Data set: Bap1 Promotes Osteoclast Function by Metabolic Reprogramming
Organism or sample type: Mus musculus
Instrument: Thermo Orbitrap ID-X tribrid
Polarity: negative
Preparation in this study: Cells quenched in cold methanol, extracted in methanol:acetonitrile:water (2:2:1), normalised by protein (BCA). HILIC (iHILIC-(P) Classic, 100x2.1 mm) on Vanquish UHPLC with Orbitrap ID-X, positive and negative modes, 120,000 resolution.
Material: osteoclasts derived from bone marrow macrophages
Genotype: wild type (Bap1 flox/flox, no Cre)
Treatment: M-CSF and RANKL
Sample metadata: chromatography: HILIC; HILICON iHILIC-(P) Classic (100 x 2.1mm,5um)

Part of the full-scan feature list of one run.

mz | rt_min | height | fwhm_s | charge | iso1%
480.310 | 1.21 | 1.3e5 | 8 | 1 | 23
302.172 | 1.21 | 1.3e5 | 12 | 1 | 14
478.294 | 1.21 | 1.2e5 | 8 | 1 | 24
129.056 | 1.21 | 1.2e5 | 10 | - | -
155.002 | 1.21 | 1.0e5 | 45 | - | -
373.209 | 1.21 | 7.7e4 | 12 | 1 | 26
145.051 | 1.21 | 6.8e4 | 8 | - | -
191.129 | 1.21 | 6.6e4 | 7 | - | -
328.188 | 1.21 | 6.2e4 | 10 | - | -
369.214 | 1.21 | 5.5e4 | 18 | 1 | 22
129.019 | 1.24 | 3.8e5 | 8 | 1 | 6
436.284 | 1.24 | 1.2e5 | 7 | - | -
176.039 | 1.24 | 9.3e4 | 8 | - | -
452.279 | 1.24 | 9.0e4 | 8 | 1 | 24
251.104 | 1.24 | 7.3e4 | 14 | - | -
83.025 | 1.24 | 6.8e4 | 22 | - | -
144.066 | 1.27 | 1.4e5 | 8 | - | -
87.045 | 1.27 | 1.1e5 | 7 | - | -
357.061 | 1.27 | 8.7e4 | 8 | 1 | 13
178.027 | 1.27 | 7.4e4 | 8 | - | -
94.981 | 1.29 | 7.6e5 | 12 | - | -
584.357 | 1.29 | 3.9e5 | 9 | 1 | 27
186.113 | 1.29 | 1.2e5 | 7 | - | -
85.029 | 1.29 | 7.8e4 | 8 | - | -
604.326 | 1.29 | 7.4e4 | 9 | 1 | 28
288.157 | 1.32 | 3.8e5 | 14 | 1 | 12
187.109 | 1.32 | 3.6e5 | 7 | 1 | 10
582.341 | 1.32 | 1.3e5 | 7 | 1 | 29
144.012 | 1.32 | 7.9e4 | 9 | - | -
103.040 | 1.32 | 6.2e4 | 7 | - | -
292.130 | 1.32 | 5.7e4 | 9 | - | -
385.209 | 1.32 | 5.4e4 | 24 | 1 | 19
556.325 | 1.35 | 6.8e5 | 7 | 1 | 21
284.162 | 1.35 | 2.3e5 | 10 | 1 | 13
110.976 | 1.35 | 2.1e5 | 9 | - | -
738.414 | 1.35 | 7.4e4 | 9 | 1 | 43
318.113 | 1.35 | 6.5e4 | 9 | - | -
314.172 | 1.35 | 5.8e4 | 10 | 1 | 20
335.065 | 1.35 | 5.4e4 | 9 | - | -
136.007 | 1.38 | 3.2e5 | 5 | - | -
217.119 | 1.38 | 3.2e5 | 12 | 1 | 8
278.115 | 1.38 | 3.0e5 | 10 | 1 | 12
115.040 | 1.38 | 2.8e5 | 9 | - | -
201.088 | 1.38 | 2.2e5 | 5 | - | -
155.002 | 1.38 | 8.9e4 | 17 | - | -
87.009 | 1.38 | 7.5e4 | 9 | - | -
318.167 | 1.38 | 7.3e4 | 10 | 1 | 13
165.014 | 1.38 | 5.4e4 | 7 | - | -
164.022 | 1.38 | 5.3e4 | 7 | - | -
112.052 | 1.38 | 5.0e4 | 47 | - | -
91.022 | 1.41 | 1.6e5 | 34 | 1 | 11
82.954 | 1.41 | 1.5e5 | 7 | - | -
76.970 | 1.41 | 7.0e4 | 50 | - | -
173.093 | 1.41 | 6.6e4 | 14 | - | -
84.951 | 1.41 | 5.1e4 | 7 | - | -
258.146 | 1.44 | 3.3e5 | 15 | 1 | 9
329.183 | 1.44 | 2.7e5 | 10 | 1 | 11
575.283 | 1.44 | 1.3e5 | 8 | 1 | 29
355.198 | 1.44 | 1.2e5 | 8 | 1 | 19
359.193 | 1.44 | 1.0e5 | 12 | 1 | 16
414.236 | 1.44 | 8.7e4 | 7 | 1 | 18
191.013 | 1.44 | 7.7e4 | 7 | - | -
515.284 | 1.44 | 5.9e4 | 9 | 1 | 18
430.231 | 1.44 | 5.2e4 | 15 | - | -
132.012 | 1.47 | 1.8e6 | 5 | 1 | 4
450.200 | 1.47 | 1.5e5 | 7 | 1 | 16
130.051 | 1.47 | 1.5e5 | 7 | - | -
274.141 | 1.47 | 1.4e5 | 7 | 1 | 11
244.130 | 1.47 | 1.4e5 | 8 | 1 | 8
236.127 | 1.47 | 1.1e5 | 5 | - | -
73.029 | 1.47 | 8.1e4 | 7 | - | -
603.279 | 1.47 | 8.0e4 | 7 | 1 | 22
473.262 | 1.47 | 6.9e4 | 5 | - | -
125.001 | 1.47 | 6.1e4 | 5 | - | -
344.076 | 1.47 | 6.1e4 | 5 | - | -
304.097 | 1.47 | 6.0e4 | 7 | - | -
400.220 | 1.47 | 5.8e4 | 8 | 1 | 21
442.231 | 1.47 | 5.3e4 | 7 | 1 | 15
315.167 | 1.47 | 5.2e4 | 8 | - | -
214.114 | 1.47 | 5.0e4 | 7 | - | -
231.099 | 1.47 | 4.8e4 | 12 | - | -
166.018 | 1.49 | 1.4e6 | 5 | 1 | 4
218.103 | 1.49 | 7.4e5 | 5 | 1 | 7
405.178 | 1.49 | 1.9e5 | 7 | 1 | 17
386.204 | 1.49 | 6.7e4 | 7 | - | -
345.178 | 1.49 | 5.8e4 | 8 | 1 | 28
307.112 | 1.52 | 2.7e5 | 7 | - | -
228.127 | 1.52 | 6.7e4 | 7 | - | -
158.987 | 1.52 | 6.0e4 | 7 | - | -
94.981 | 1.55 | 5.9e5 | 9 | - | -
134.047 | 1.58 | 6.7e4 | 5 | - | -
126.905 | 1.58 | 4.8e4 | 12 | - | -
89.024 | 1.61 | 2.6e6 | 5 | - | -
89.024 | 1.64 | 3.4e6 | 7 | - | -
187.042 | 1.64 | 6.3e4 | 5 | - | -
134.047 | 1.66 | 7.1e4 | 12 | - | -
89.024 | 1.69 | 4.4e6 | 5 | 1 | 0
90.028 | 1.72 | 1.5e5 | 12 | - | -
187.042 | 1.72 | 1.0e5 | 9 | 1 | 5
89.024 | 1.75 | 4.4e6 | 5 | 1 | 0
152.002 | 1.75 | 7.7e4 | 5 | - | -
405.178 | 1.81 | 1.5e5 | 19 | 1 | 15
173.093 | 1.81 | 9.2e4 | 7 | 1 | 6
228.127 | 1.81 | 6.8e4 | 21 | - | -
203.104 | 1.81 | 6.5e4 | 14 | - | -
155.002 | 1.81 | 5.4e4 | 61 | - | -
307.112 | 1.84 | 2.7e5 | 17 | 1 | 13
106.981 | 1.89 | 2.1e5 | 9 | 1 | 2
153.002 | 1.89 | 4.9e4 | 15 | - | -
152.002 | 1.92 | 7.2e6 | 12 | 1 | 3
386.205 | 1.92 | 5.3e4 | 17 | 1 | 20
305.012 | 1.92 | 4.8e4 | 12 | - | -
94.981 | 1.95 | 7.5e5 | 23 | - | -
152.006 | 1.95 | 7.0e4 | 14 | - | -
76.970 | 2.04 | 5.2e4 | 77 | - | -
128.035 | 2.07 | 6.2e5 | 5 | 1 | 12
182.013 | 2.07 | 6.6e4 | 21 | 1 | 4
128.035 | 2.15 | 1.4e6 | 16 | 1 | 5
128.034 | 2.21 | 6.2e4 | 12 | - | -
146.046 | 2.24 | 8.8e4 | 14 | - | -
89.024 | 2.27 | 2.5e5 | 21 | - | -
255.233 | 2.30 | 2.7e5 | 60 | - | -
91.022 | 2.30 | 1.1e5 | 11 | - | -
112.986 | 2.30 | 8.6e4 | 14 | - | -
116.929 | 2.33 | 7.5e4 | 12 | - | -
129.039 | 2.33 | 6.7e4 | 9 | - | -
134.047 | 2.36 | 1.4e5 | 4 | - | -
94.981 | 2.39 | 7.2e5 | 12 | - | -
78.919 | 2.39 | 6.4e4 | 7 | - | -
128.035 | 2.45 | 9.5e5 | 11 | 1 | 5
80.917 | 2.45 | 9.8e4 | 9 | - | -
94.981 | 2.48 | 6.9e5 | 9 | - | -
266.090 | 2.48 | 1.1e5 | 14 | 1 | 8
134.047 | 2.51 | 1.8e6 | 11 | 1 | 6
107.036 | 2.51 | 4.8e4 | 12 | - | -
80.917 | 2.54 | 8.2e4 | 14 | - | -
134.046 | 2.54 | 7.7e4 | 14 | - | -
91.022 | 2.57 | 1.1e5 | 16 | - | -
112.052 | 2.60 | 1.2e5 | 9 | 1 | 4
91.040 | 2.60 | 4.8e4 | 11 | - | -
243.062 | 2.71 | 2.3e5 | 5 | - | -
91.022 | 2.71 | 1.0e5 | 12 | - | -
112.986 | 2.71 | 8.9e4 | 19 | - | -
94.981 | 2.74 | 7.4e5 | 7 | - | -
111.020 | 2.74 | 2.6e5 | 5 | 1 | 4
116.928 | 2.74 | 9.5e4 | 28 | - | -
251.079 | 2.77 | 1.8e5 | 12 | 1 | 8
243.062 | 2.80 | 5.1e5 | 11 | 1 | 9
111.020 | 2.80 | 3.0e5 | 11 | 1 | 4
128.035 | 2.83 | 2.7e5 | 43 | - | -
94.981 | 2.89 | 6.4e5 | 7 | - | -
279.039 | 2.89 | 6.3e5 | 16 | 1 | 9
128.035 | 2.89 | 2.2e5 | 7 | - | -
89.024 | 2.89 | 8.5e4 | 21 | - | -
134.895 | 2.95 | 3.8e5 | 7 | - | -
94.981 | 2.98 | 6.1e5 | 9 | - | -
96.970 | 2.98 | 1.7e5 | 18 | - | -
208.935 | 2.98 | 5.3e4 | 9 | - | -
136.892 | 3.01 | 1.2e5 | 14 | - | -
146.046 | 3.01 | 8.1e4 | 25 | - | -
155.002 | 3.01 | 5.5e4 | 36 | - | -
94.981 | 3.04 | 7.1e5 | 20 | - | -
134.895 | 3.04 | 4.0e5 | 21 | - | -
166.054 | 3.04 | 5.1e4 | 32 | - | -
89.024 | 3.04 | 4.9e4 | 30 | - | -
112.986 | 3.07 | 9.8e4 | 43 | - | -
208.935 | 3.07 | 6.4e4 | 11 | - | -
98.967 | 3.16 | 8.0e4 | 12 | - | -
164.072 | 3.19 | 3.7e5 | 5 | 1 | 18
94.981 | 3.28 | 5.2e5 | 12 | - | -
164.072 | 3.31 | 8.3e5 | 16 | 1 | 9
200.048 | 3.31 | 5.7e4 | 11 | 1 | 25
134.895 | 3.34 | 2.6e5 | 7 | - | -
98.967 | 3.39 | 1.2e5 | 18 | - | -
94.981 | 3.42 | 4.6e5 | 7 | - | -
96.970 | 3.42 | 2.6e5 | 16 | - | -
208.935 | 3.51 | 7.8e4 | 21 | - | -
200.048 | 3.51 | 5.3e4 | 9 | - | -
225.024 | 3.54 | 7.3e4 | 11 | - | -
155.002 | 3.54 | 5.3e4 | 25 | - | -
152.048 | 3.63 | 1.2e5 | 10 | 1 | 4
136.892 | 3.69 | 4.9e4 | 12 | - | -
94.981 | 3.72 | 3.8e5 | 17 | - | -
134.894 | 3.72 | 1.7e5 | 17 | - | -
267.067 | 3.72 | 8.8e4 | 17 | - | -
293.176 | 3.72 | 6.1e4 | 77 | 1 | 20
267.074 | 3.74 | 1.5e7 | 17 | 1 | 11
303.050 | 3.74 | 3.7e6 | 19 | 1 | 10
571.130 | 3.74 | 9.4e5 | 10 | 1 | 18
268.071 | 3.74 | 2.0e5 | 15 | 1 | 11
98.967 | 3.74 | 1.5e5 | 22 | - | -
535.154 | 3.74 | 1.1e5 | 8 | 1 | 17
89.024 | 3.74 | 4.8e4 | 10 | - | -
130.087 | 3.77 | 2.5e6 | 15 | 1 | 5
135.031 | 3.77 | 2.3e5 | 15 | 1 | 6
131.091 | 3.77 | 1.7e5 | 10 | 1 | 7
267.083 | 3.77 | 9.2e4 | 13 | 1 | 10
152.002 | 3.77 | 8.3e4 | 7 | - | -
136.892 | 3.77 | 5.3e4 | 8 | - | -
112.986 | 3.80 | 1.4e5 | 27 | - | -
